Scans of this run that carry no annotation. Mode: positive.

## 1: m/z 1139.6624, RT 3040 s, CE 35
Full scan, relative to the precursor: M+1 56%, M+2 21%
strong (>30%): 1081.544 1121.569
weak (<5%): 1010.538

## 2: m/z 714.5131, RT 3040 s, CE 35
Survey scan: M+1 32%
strong (>30%): 573.390

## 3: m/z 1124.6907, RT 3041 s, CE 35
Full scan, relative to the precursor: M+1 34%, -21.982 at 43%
strong (>30%): 1065.761 1066.629
medium (5-30%): 995.553 1105.805 1106.631
weak (<5%): 1038.690 1067.597 1096.654

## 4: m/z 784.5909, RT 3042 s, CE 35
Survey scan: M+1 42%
strong (>30%): 502.217 520.360 522.252
medium (5-30%): 503.960 644.565 672.413 674.989 711.748 713.721 736.466

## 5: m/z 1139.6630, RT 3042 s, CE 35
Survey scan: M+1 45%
strong (>30%): 1081.541 1121.549
weak (<5%): 1010.483

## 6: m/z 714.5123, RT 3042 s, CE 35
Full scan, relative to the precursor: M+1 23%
strong (>30%): 573.418

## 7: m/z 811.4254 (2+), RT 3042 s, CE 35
strong (>30%): 680.368 736.910
medium (5-30%): 666.184 722.812 728.146 788.358 789.160 1164.444 1165.542 1222.489

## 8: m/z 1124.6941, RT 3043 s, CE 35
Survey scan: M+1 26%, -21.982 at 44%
strong (>30%): 1065.649 1066.617
medium (5-30%): 995.593 1105.740 1106.592

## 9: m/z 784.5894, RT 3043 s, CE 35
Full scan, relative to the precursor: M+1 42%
strong (>30%): 502.458 504.477 520.453
medium (5-30%): 505.467 508.709 522.325 559.370 601.501 758.718 764.004

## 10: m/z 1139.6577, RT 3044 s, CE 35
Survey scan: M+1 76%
strong (>30%): 1081.560 1121.553
weak (<5%): 1010.521

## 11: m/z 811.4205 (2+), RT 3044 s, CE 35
strong (>30%): 680.224 737.009
medium (5-30%): 666.215 680.962 722.801 736.343 788.501 793.543 1165.508 1222.568

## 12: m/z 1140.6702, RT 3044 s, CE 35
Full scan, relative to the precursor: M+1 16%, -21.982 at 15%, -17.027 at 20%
strong (>30%): 1082.569 1122.600
medium (5-30%): 1081.673 1121.737

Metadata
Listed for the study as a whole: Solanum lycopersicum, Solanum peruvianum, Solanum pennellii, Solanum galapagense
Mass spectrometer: LTQ-FT (Thermo Fisher Scientific)
Sample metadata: organism: Solanum galapagense; cultivar: LA1408; tissue: fruit
Dataset: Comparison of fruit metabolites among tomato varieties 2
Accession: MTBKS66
